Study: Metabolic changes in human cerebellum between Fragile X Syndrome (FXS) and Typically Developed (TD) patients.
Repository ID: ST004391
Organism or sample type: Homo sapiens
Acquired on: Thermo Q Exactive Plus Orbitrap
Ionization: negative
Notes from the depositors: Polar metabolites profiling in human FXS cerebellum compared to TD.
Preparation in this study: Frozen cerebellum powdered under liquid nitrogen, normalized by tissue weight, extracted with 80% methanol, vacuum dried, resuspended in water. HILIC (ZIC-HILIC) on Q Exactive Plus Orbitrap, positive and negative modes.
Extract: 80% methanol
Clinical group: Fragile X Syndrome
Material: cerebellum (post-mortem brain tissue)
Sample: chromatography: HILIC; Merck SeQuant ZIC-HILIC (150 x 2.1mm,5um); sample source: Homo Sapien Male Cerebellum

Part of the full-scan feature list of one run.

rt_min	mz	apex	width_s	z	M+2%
1.70	159.918	2.1e4	15	-	-
1.72	202.073	3.1e4	9	-	-
1.72	146.060	1.6e4	9	-	-
1.75	90.008	1.5e5	41	-	-
1.75	92.024	1.3e5	12	-	-
1.75	111.055	6.5e4	12	-	-
1.75	177.077	6.1e4	10	-	-
1.75	110.035	5.7e4	6	-	-
1.75	172.062	4.0e4	9	-	-
1.75	144.056	3.7e4	9	-	-
1.75	146.035	3.6e4	9	-	-
1.75	127.050	2.6e4	10	-	-
1.75	150.030	2.3e4	9	-	-
1.75	191.093	2.2e4	10	-	-
1.75	119.024	1.7e4	6	-	-
1.75	189.131	1.7e4	7	-	-
1.75	170.081	1.6e4	6	-	-
1.77	134.922	2.1e4	35	-	-
1.82	918.636	3.2e4	12	-	-
1.82	228.089	2.5e4	15	-	-
1.82	230.104	2.2e4	6	-	-
1.82	380.760	2.0e4	9	-	-
1.82	168.102	1.9e4	20	-	-
1.85	131.035	1.3e5	6	-	-
1.85	150.066	1.3e5	13	-	-
1.85	136.051	1.2e5	6	-	-
1.85	888.626	9.2e4	10	1	-
1.85	124.050	8.5e4	4	-	-
1.85	806.547	5.7e4	10	-	-
1.85	125.035	5.7e4	12	-	-
1.85	892.620	4.5e4	15	1	-
1.85	187.061	4.5e4	20	-	-
1.85	113.034	3.5e4	13	-	-
1.85	932.652	3.3e4	9	-	-
1.85	902.642	2.5e4	7	-	-
1.85	139.050	2.5e4	9	-	-
1.85	747.520	2.0e4	6	-	-
1.87	904.620	1.3e5	12	1	-
1.87	485.283	9.6e4	6	1	-
1.87	906.635	8.7e4	15	1	-
1.87	878.604	3.9e4	10	-	-
1.87	132.899	3.0e4	13	-	-
1.87	463.265	2.5e4	11	2	-
1.87	909.552	2.2e4	7	-	-
1.87	353.200	1.9e4	10	-	-
1.87	421.227	4.9e4	7	1	-
1.87	379.753	3.7e4	9	-	-
1.87	279.164	2.1e4	13	-	-
1.87	311.188	1.6e4	51	-	-
1.89	136.891	1.5e5	164	-	-
1.89	760.515	1.1e5	12	1	-
1.89	416.761	8.8e4	9	2	-
1.89	857.520	8.8e4	10	1	-
1.89	883.537	7.1e4	10	1	-
1.89	809.520	6.8e4	10	-	-
1.89	392.761	5.7e4	12	2	-
1.89	309.174	5.1e4	9	1	25
1.89	217.853	4.1e4	12	-	-
1.89	240.059	3.7e4	15	-	-
1.89	411.094	3.1e4	11	-	-
1.89	861.551	2.5e4	6	-	-
1.89	299.159	2.4e4	10	-	-
1.89	890.638	1.9e4	7	-	-
1.89	107.049	1.8e4	10	-	-
1.89	307.158	1.8e4	9	-	-
1.89	397.078	1.7e4	9	-	-
1.90	223.028	5.9e4	18	-	-
1.90	309.153	3.9e4	9	-	-
1.90	277.185	2.0e4	6	-	-
1.90	337.133	2.0e4	7	-	-
1.90	406.776	1.6e4	6	-	-
1.92	393.769	1.4e5	11	2	-
1.92	313.079	1.3e5	11	-	-
1.92	279.233	6.7e4	9	1	-
1.92	838.559	6.3e4	13	-	-
1.92	810.527	6.1e4	12	1	-
1.92	863.567	4.7e4	9	1	-
1.92	301.217	3.5e4	7	-	-
1.92	172.062	3.3e4	6	-	-
1.92	812.546	3.3e4	12	-	-
1.92	233.917	3.1e4	10	-	-
1.92	814.561	3.1e4	10	-	-
1.92	166.040	2.9e4	10	-	-
1.92	95.979	2.5e4	10	-	-
1.92	425.110	2.3e4	15	-	-
1.92	881.521	1.8e4	9	-	-
1.92	149.009	1.7e4	6	-	-
1.92	275.169	1.7e4	10	-	-
1.92	255.100	1.7e4	10	-	-
1.92	862.477	1.6e4	6	-	-
1.92	380.255	1.7e4	12	-	-
1.94	75.007	1.5e5	25	-	-
1.94	269.131	4.0e4	7	-	-
1.94	303.233	3.6e4	8	1	-
1.94	816.577	2.9e4	13	-	-
1.94	315.076	2.3e4	11	-	-
1.94	186.114	2.2e4	19	-	-
1.94	74.989	2.0e4	12	-	-
1.94	199.097	2.0e4	12	-	-
1.94	93.000	1.9e4	9	-	-
1.94	122.024	1.8e4	10	-	-
1.94	254.221	1.8e4	16	-	-
1.94	791.556	1.6e4	6	-	-
1.94	285.207	1.6e4	10	-	-
1.95	297.244	5.1e4	16	1	-
1.95	555.273	2.2e4	9	-	-
1.97	837.549	9.0e4	12	-	-
1.97	252.074	5.4e4	7	-	-
1.97	273.207	2.7e4	7	-	-
1.97	314.079	2.3e4	11	-	-
1.97	436.245	2.2e4	7	-	-
1.97	113.023	2.1e4	15	-	-
1.97	311.150	2.0e4	60	-	-
1.97	295.228	1.9e4	12	-	-
1.97	268.069	1.8e4	9	-	-
1.97	492.181	4.3e4	9	-	-
1.97	297.047	2.5e4	11	-	-
1.99	131.035	8.1e4	4	-	-
1.99	225.186	4.3e4	9	-	-
1.99	216.088	3.2e4	7	-	-
1.99	299.027	2.4e4	12	-	-
1.99	420.250	2.1e4	7	-	-
1.99	159.918	2.0e4	9	-	-
1.99	373.045	2.0e4	12	-	-
1.99	243.100	1.9e4	15	-	-
1.99	239.129	1.8e4	15	-	-
1.99	336.327	1.6e4	9	-	-
2.00	437.241	1.1e5	9	1	-
2.00	299.259	2.2e4	15	-	-
2.00	249.078	1.9e4	9	-	-
2.02	293.176	1.6e5	10	1	-
2.02	241.181	4.4e4	12	-	-
2.02	200.173	3.3e4	15	-	-
2.02	82.953	2.4e4	31	-	-
2.02	249.150	2.4e4	19	-	-
2.02	82.960	2.1e4	29	-	-
2.02	561.380	2.0e4	8	-	-
2.02	151.039	1.9e4	7	-	-
2.02	197.154	1.9e4	9	-	-
2.02	493.183	1.9e4	9	-	-
2.02	250.037	1.6e4	8	-	-
2.02	271.228	3.1e4	12	-	-
2.02	241.056	2.2e4	15	-	-
2.04	241.072	4.0e4	10	2	-
2.04	211.134	3.3e4	12	-	-
2.04	93.016	1.9e4	15	-	-
2.04	269.140	1.0e5	7	1	-
2.06	138.019	2.3e4	31	-	-
2.06	116.070	2.1e4	6	-	-
2.06	116.932	1.8e4	13	-	-
2.06	251.165	1.6e4	12	-	-
2.07	351.219	2.1e4	11	-	-
2.09	568.269	8.8e4	9	1	-
2.09	172.142	3.7e4	76	-	-
2.09	169.086	2.6e4	34	-	-
2.09	107.925	2.0e4	7	-	-
2.09	243.196	2.8e4	14	-	-
2.09	643.290	1.7e4	12	-	-
2.09	256.101	1.6e4	6	-	-
2.11	131.035	8.5e4	6	-	-
2.11	188.111	4.8e4	7	-	-
2.11	209.154	4.4e4	9	-	-
2.11	151.050	2.1e4	6	-	-
2.11	137.923	1.9e4	25	-	-
2.11	130.050	1.6e4	7	-	-
2.12	253.145	1.3e5	8	1	-
2.14	619.289	7.6e4	9	1	9
2.14	599.321	5.1e4	10	1	-
2.14	100.003	2.6e4	19	-	-
2.14	155.070	2.3e4	51	-	-
2.14	195.905	2.2e4	31	-	-
2.14	597.305	2.2e4	12	1	-
2.14	237.871	1.8e4	15	-	-
2.14	213.143	1.6e4	9	-	-
2.14	522.284	3.2e4	9	1	29
2.16	138.909	3.3e4	26	-	-
2.16	99.044	2.1e4	31	-	-
2.16	153.991	2.1e4	6	-	-
2.16	157.129	1.8e4	7	-	-
2.16	124.000	1.6e4	10	-	-
2.19	123.055	1.5e5	22	-	-
2.19	105.045	1.2e5	19	-	-
2.19	220.101	1.1e5	6	-	-
2.19	99.019	9.9e4	15	-	-
2.19	162.066	9.5e4	13	-	-
2.19	138.066	9.0e4	13	-	-
2.19	149.096	8.4e4	9	-	-
2.19	125.034	6.9e4	13	-	-
2.19	95.024	6.5e4	29	-	-
2.19	108.055	5.2e4	13	-	-
2.19	173.046	5.2e4	10	-	-
2.19	225.089	5.1e4	4	-	-
2.19	165.077	5.0e4	10	-	-
2.19	200.093	4.1e4	15	-	-
2.19	216.089	4.1e4	13	-	-
2.19	162.913	3.9e4	16	-	-
2.19	183.067	3.9e4	7	-	-
2.19	166.040	3.2e4	9	-	-
2.19	127.050	2.9e4	15	-	-
2.19	230.104	2.6e4	7	-	-
